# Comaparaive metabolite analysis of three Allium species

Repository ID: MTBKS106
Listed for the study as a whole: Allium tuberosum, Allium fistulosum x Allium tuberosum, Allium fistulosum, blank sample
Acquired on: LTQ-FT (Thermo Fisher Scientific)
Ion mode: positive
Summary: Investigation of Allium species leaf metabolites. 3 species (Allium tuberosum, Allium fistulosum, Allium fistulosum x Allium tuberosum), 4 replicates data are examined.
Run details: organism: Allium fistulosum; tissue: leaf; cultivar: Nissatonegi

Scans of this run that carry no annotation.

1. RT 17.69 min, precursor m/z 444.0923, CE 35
{"peakList": [[219.1129, 138], [314.9304, 119], [348.0790, 999], [380.0489, 247]]}

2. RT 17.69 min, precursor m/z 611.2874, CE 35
{"peakList": [[195.0550, 130], [196.1306, 61], [236.1502, 57], [365.1873, 51], [366.2191, 120], [368.1896, 46], [369.2202, 94], [397.2378, 445], [398.2490, 996], [399.2186, 169], [436.2919, 78], [437.2625, 131], [448.1479, 423], [449.1750, 999], [450.2126, 175], [578.2812, 304], [579.3066, 76], [593.1985, 53]]}

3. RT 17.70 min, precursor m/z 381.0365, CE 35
{"peakList": [[311.9868, 339], [312.9890, 999]]}

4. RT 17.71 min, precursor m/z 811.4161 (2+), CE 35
{"peakList": [[456.2488, 42], [666.1344, 163], [666.9537, 40], [680.1137, 656], [681.0170, 147], [722.6080, 233], [723.4732, 55], [727.8259, 54], [736.3403, 999], [737.0470, 932], [737.9183, 93], [788.1511, 243], [789.0799, 91], [792.9330, 43], [793.7219, 123], [801.7006, 132], [994.6245, 45], [1065.5149, 115], [1066.5870, 70], [1164.6218, 281], [1165.6245, 184], [1166.5845, 42], [1221.5055, 120], [1222.6172, 62]]}

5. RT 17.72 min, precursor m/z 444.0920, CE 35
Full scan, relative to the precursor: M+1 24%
{"peakList": [[219.1946, 70], [314.9133, 61], [348.0892, 999], [380.1359, 102]]}

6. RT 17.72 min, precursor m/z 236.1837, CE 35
{"peakList": [[86.0754, 800], [87.0992, 407], [151.0984, 73], [166.1321, 999], [221.1705, 47]]}

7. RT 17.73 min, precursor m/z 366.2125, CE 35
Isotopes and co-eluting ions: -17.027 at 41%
{"peakList": [[151.0835, 43], [279.9511, 56], [312.3077, 47], [320.7982, 99], [323.1138, 255], [330.3264, 337], [348.2309, 999], [350.1815, 133], [350.9167, 517], [351.8374, 96]]}

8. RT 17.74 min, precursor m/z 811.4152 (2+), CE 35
{"peakList": [[666.1127, 151], [679.7938, 326], [680.5767, 308], [722.6674, 137], [727.7544, 46], [736.5829, 999], [737.5323, 158], [788.1931, 183], [793.2858, 88], [802.0895, 54], [1065.5234, 87], [1066.5251, 43], [1164.5488, 162], [1165.5443, 98], [1221.6570, 74]]}

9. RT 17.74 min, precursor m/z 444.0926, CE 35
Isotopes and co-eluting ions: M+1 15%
{"peakList": [[219.0526, 63], [314.9312, 43], [348.1402, 999], [380.1391, 95]]}

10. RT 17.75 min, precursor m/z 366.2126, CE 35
{"peakList": [[312.3561, 84], [320.9598, 110], [323.2589, 225], [325.1197, 63], [330.2109, 236], [348.2222, 999], [350.8439, 646], [351.9344, 181]]}

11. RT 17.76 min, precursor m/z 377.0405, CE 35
{"peakList": [[307.9271, 280], [309.0398, 999]]}

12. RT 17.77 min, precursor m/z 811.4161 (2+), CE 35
{"peakList": [[308.1906, 49], [666.0857, 220], [680.0867, 862], [681.0955, 156], [722.6290, 195], [727.6614, 63], [728.3501, 50], [736.3035, 922], [737.0070, 999], [737.8671, 91], [788.1066, 334], [789.2576, 60], [793.2302, 94], [794.1354, 93], [801.7651, 103], [994.4348, 84], [995.5066, 41], [1065.4929, 104], [1066.5107, 104], [1164.5299, 305], [1165.5751, 194], [1166.6423, 61], [1221.5601, 104], [1222.5327, 82]]}

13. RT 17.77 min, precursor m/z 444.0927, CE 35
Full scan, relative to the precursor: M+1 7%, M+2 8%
{"peakList": [[219.1037, 69], [314.9734, 49], [348.0595, 999], [379.9840, 75]]}

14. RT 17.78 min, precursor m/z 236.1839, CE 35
{"peakList": [[86.0786, 632], [87.1071, 410], [151.1078, 70], [166.1856, 999]]}

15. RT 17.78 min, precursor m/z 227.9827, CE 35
{"peakList": [[88.0341, 87], [102.0823, 63], [116.0737, 67], [130.1063, 40], [166.0863, 42], [182.0369, 66], [183.0731, 109], [184.1572, 68], [187.0261, 999], [190.1081, 46], [191.2164, 43], [195.0645, 41], [200.1126, 41], [209.1245, 93], [210.0822, 170], [211.9432, 98]]}

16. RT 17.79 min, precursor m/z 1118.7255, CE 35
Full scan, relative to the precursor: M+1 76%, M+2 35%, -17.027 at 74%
{"peakList": [[986.0068, 501], [1028.9915, 999], [1075.4348, 155]]}

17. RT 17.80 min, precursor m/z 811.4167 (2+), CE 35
{"peakList": [[308.3493, 44], [456.2501, 42], [666.0707, 204], [666.9989, 49], [680.1137, 797], [681.0474, 173], [722.6370, 235], [723.5839, 55], [727.5756, 77], [736.3660, 999], [737.0493, 951], [737.9318, 60], [788.1021, 287], [793.2111, 139], [794.0898, 63], [801.7620, 108], [994.4260, 52], [995.4001, 44], [1065.4277, 119], [1066.5605, 61], [1164.5648, 234], [1165.5857, 165], [1166.5420, 59], [1221.6327, 107], [1222.6085, 64]]}

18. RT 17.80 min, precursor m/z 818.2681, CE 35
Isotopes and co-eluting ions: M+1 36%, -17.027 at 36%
{"peakList": [[355.1117, 51], [379.0440, 286], [396.4640, 51], [397.2699, 48], [472.3284, 61], [570.9839, 50], [572.4280, 107], [573.1229, 183], [589.7192, 69], [590.4163, 162], [602.9066, 46], [665.8680, 192], [679.8383, 387], [680.4743, 179], [687.6175, 105], [722.4617, 71], [736.2939, 384], [736.9254, 102], [744.2766, 190], [764.6927, 82], [777.9147, 563], [786.5998, 999], [800.6450, 91], [801.2829, 67], [801.8853, 64], [808.4831, 71]]}

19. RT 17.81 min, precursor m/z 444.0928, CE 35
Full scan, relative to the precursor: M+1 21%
{"peakList": [[219.0868, 110], [314.9986, 109], [348.1680, 999], [380.1722, 147]]}

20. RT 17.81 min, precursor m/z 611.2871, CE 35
{"peakList": [[195.0585, 135], [196.1838, 63], [236.1576, 54], [365.2748, 59], [366.2938, 137], [368.2478, 59], [369.2563, 98], [397.2905, 439], [398.2747, 999], [399.2347, 153], [436.2800, 60], [437.2307, 124], [448.2576, 393], [449.2254, 999], [450.3060, 185], [578.2607, 337], [579.3040, 84]]}

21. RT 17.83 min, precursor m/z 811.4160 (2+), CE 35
{"peakList": [[666.0493, 112], [679.8565, 276], [680.5649, 245], [722.5826, 126], [727.8013, 41], [736.5847, 999], [737.5334, 137], [788.1198, 189], [789.0374, 67], [793.6448, 69], [801.7232, 57], [1065.4326, 71], [1164.5508, 164], [1165.4807, 116], [1221.5310, 61], [1222.6157, 47]]}

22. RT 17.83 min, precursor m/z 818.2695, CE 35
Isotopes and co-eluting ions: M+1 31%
{"peakList": [[379.1703, 246], [396.2488, 47], [472.2556, 108], [571.3035, 93], [572.4203, 106], [573.1091, 141], [589.6584, 47], [590.6182, 79], [642.4206, 82], [665.8546, 167], [666.5367, 46], [680.0181, 455], [687.9014, 88], [722.5782, 153], [736.5166, 746], [743.3067, 57], [744.2364, 206], [744.9787, 134], [764.2878, 70], [777.3374, 107], [778.1609, 516], [786.4493, 999], [787.0574, 308], [795.2027, 74], [796.2203, 56], [801.3077, 270]]}

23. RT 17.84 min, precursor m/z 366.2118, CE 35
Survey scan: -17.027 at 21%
{"peakList": [[151.0817, 132], [169.0305, 185], [187.0424, 104], [191.1718, 41], [235.1085, 52], [276.0487, 72], [292.6913, 60], [312.2322, 56], [313.1549, 68], [319.8708, 130], [321.0090, 97], [323.1032, 128], [324.9324, 149], [326.0018, 49], [333.9948, 60], [348.3055, 782], [350.1195, 194], [350.9049, 999], [351.8952, 155]]}

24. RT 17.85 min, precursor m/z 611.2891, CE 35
{"peakList": [[195.0407, 125], [196.1484, 77], [236.2446, 55], [365.2508, 47], [366.2177, 143], [367.2883, 44], [368.2576, 72], [369.2373, 115], [397.2740, 434], [398.2903, 999], [399.2577, 190], [436.1434, 69], [437.1481, 140], [448.2482, 424], [449.2316, 995], [450.2502, 222], [578.1702, 311], [579.2443, 79], [593.4113, 42]]}

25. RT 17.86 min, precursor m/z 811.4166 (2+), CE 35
{"peakList": [[666.1603, 108], [667.0709, 41], [679.7768, 228], [680.5327, 321], [722.5604, 105], [723.5407, 42], [728.0208, 44], [736.5823, 999], [737.5189, 209], [788.1335, 166], [789.0032, 67], [793.7145, 101], [801.6702, 63], [1065.4937, 84], [1164.4773, 163], [1165.5070, 99], [1221.5540, 56]]}

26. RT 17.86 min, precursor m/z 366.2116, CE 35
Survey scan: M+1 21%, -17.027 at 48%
{"peakList": [[123.1170, 51], [151.1488, 85], [169.1479, 126], [186.9848, 46], [233.0213, 43], [303.2466, 41], [320.0397, 44], [320.9580, 98], [321.9200, 98], [322.9240, 88], [324.8182, 50], [330.3585, 241], [331.1184, 83], [340.7776, 44], [347.6624, 169], [348.3498, 558], [350.9035, 999], [351.8564, 53]]}

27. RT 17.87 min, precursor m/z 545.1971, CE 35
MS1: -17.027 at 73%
{"peakList": [[330.1475, 200], [348.0209, 245], [366.0793, 999], [491.8274, 45], [527.0328, 124], [527.8365, 937]]}

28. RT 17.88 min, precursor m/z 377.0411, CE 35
{"peakList": [[307.9538, 311], [308.9681, 999]]}

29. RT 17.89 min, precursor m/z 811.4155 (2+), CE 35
{"peakList": [[308.2361, 45], [666.0644, 189], [679.8660, 443], [680.6196, 392], [722.6721, 203], [723.6075, 52], [727.5032, 46], [728.1332, 63], [736.3466, 999], [737.0593, 804], [788.1295, 310], [789.0038, 74], [793.6652, 127], [801.6791, 81], [994.5020, 60], [1065.4575, 112], [1066.4725, 61], [1164.5164, 266], [1165.5483, 150], [1166.5347, 52], [1221.5605, 107], [1222.6256, 67]]}

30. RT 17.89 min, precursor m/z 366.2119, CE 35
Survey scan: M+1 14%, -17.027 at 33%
{"peakList": [[151.1188, 105], [279.7362, 40], [312.2708, 49], [313.1935, 76], [320.0237, 87], [320.9919, 135], [321.9844, 52], [323.0646, 155], [330.1913, 137], [330.9385, 127], [348.1453, 429], [348.9116, 173], [350.7812, 999], [351.8402, 133]]}

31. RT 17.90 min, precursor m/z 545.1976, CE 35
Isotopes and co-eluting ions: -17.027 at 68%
{"peakList": [[330.1714, 209], [348.0173, 233], [366.0771, 999], [491.7270, 44], [527.2169, 221], [527.8326, 986]]}

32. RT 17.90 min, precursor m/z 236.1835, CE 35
{"peakList": [[86.1080, 828], [151.0600, 104], [166.1115, 999], [221.1611, 41]]}

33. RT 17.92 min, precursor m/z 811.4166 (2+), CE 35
{"peakList": [[665.9870, 169], [679.8530, 280], [680.5406, 244], [722.5966, 115], [727.8553, 56], [736.5641, 999], [737.4696, 183], [787.8880, 118], [788.4896, 88], [793.1831, 69], [793.8614, 44], [801.7133, 58], [994.4666, 42], [1065.5298, 88], [1066.5852, 40], [1164.5237, 155], [1165.5374, 89], [1221.6035, 69], [1222.6193, 51]]}

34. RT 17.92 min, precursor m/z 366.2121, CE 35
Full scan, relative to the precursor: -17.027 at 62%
{"peakList": [[150.9843, 44], [279.8021, 58], [319.9727, 86], [321.0889, 53], [322.9431, 145], [330.3403, 109], [348.1738, 212], [349.9159, 62], [350.8919, 999], [351.8537, 139], [358.1026, 45]]}

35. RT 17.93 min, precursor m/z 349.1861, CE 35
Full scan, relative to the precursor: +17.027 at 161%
{"peakList": [[187.1965, 54], [219.1910, 46], [220.1936, 88], [232.0581, 64], [232.9435, 97], [247.1039, 92], [273.9532, 99], [274.8403, 43], [283.0740, 111], [299.2278, 315], [303.1881, 999], [304.2297, 138], [305.1175, 318], [305.9476, 245], [308.0776, 85], [313.1467, 101], [321.0144, 46], [322.0106, 287], [323.9644, 81], [326.8500, 123], [330.0647, 40], [331.0475, 398], [333.1475, 276], [334.0299, 235], [335.0925, 107], [339.8873, 240]]}

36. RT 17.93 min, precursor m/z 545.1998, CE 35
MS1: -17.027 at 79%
{"peakList": [[330.1306, 238], [348.0799, 226], [365.9517, 999], [491.6946, 45], [527.2454, 260], [527.8688, 748]]}

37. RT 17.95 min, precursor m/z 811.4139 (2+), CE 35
{"peakList": [[666.0296, 141], [680.0754, 509], [680.9683, 103], [722.6844, 127], [736.6346, 999], [737.4642, 218], [788.1386, 186], [789.0103, 64], [793.5881, 70], [794.4592, 44], [801.7203, 74], [994.4702, 50], [1065.4888, 86], [1066.5253, 51], [1164.5262, 158], [1165.5608, 106], [1221.5138, 60], [1222.5990, 44]]}

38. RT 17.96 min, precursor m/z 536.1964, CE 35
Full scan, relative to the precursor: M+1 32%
{"peakList": [[163.0266, 61], [177.0776, 409], [195.0808, 733], [271.1353, 69], [289.0450, 75], [324.8914, 999], [339.0152, 148], [342.1230, 95], [518.1352, 87]]}

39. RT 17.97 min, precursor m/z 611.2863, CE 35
{"peakList": [[195.0986, 131], [196.1957, 62], [287.1123, 49], [365.1943, 65], [366.2608, 100], [368.2260, 43], [369.2382, 89], [397.2520, 385], [398.2396, 809], [399.1692, 182], [436.1503, 65], [437.1475, 112], [448.2136, 351], [449.1900, 999], [450.1879, 164], [578.3008, 252], [579.3483, 71]]}

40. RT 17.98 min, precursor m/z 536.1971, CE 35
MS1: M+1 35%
{"peakList": [[162.9655, 76], [177.0255, 399], [195.0658, 615], [270.9543, 69], [288.7855, 78], [324.9457, 999], [338.9819, 141], [342.0903, 75], [500.6000, 51]]}
